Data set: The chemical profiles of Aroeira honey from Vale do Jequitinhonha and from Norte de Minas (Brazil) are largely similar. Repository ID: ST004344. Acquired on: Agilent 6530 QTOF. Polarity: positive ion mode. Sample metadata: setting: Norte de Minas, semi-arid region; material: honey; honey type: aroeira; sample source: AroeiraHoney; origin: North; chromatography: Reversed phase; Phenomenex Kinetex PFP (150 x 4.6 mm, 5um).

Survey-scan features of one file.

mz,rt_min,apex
162.051,11.16,1.3e3
271.152,11.16,1.2e3
111.085,11.16,1.1e3
348.159,11.17,1.6e3
152.112,11.17,1.2e3
111.006,11.17,1.1e3
449.196,11.18,4.7e3
393.185,11.18,3.9e3
244.939,11.18,1.7e3
287.145,11.18,1.7e3
153.089,11.18,1.6e3
399.147,11.18,1.4e3
151.109,11.19,5.2e3
321.124,11.19,3.2e3
657.366,11.19,2.9e3
133.098,11.19,2.5e3
331.173,11.19,2.4e3
370.133,11.19,2.3e3
415.125,11.19,2.2e3
197.114,11.19,1.6e3
201.120,11.19,1.5e3
229.139,11.19,1.4e3
371.127,11.19,1.4e3
409.166,11.19,1.2e3
123.113,11.20,4.5e3
169.119,11.20,3.4e3
340.177,11.20,3.3e3
135.077,11.20,1.4e3
445.181,11.20,1.3e3
265.095,11.20,5.1e3
305.061,11.20,2.3e3
371.164,11.20,2.0e3
459.160,11.20,1.8e3
308.086,11.20,1.4e3
328.113,11.20,1.4e3
127.035,11.20,1.4e3
109.062,11.20,1.4e3
376.230,11.20,1.3e3
303.140,11.20,1.2e3
317.113,11.20,1.2e3
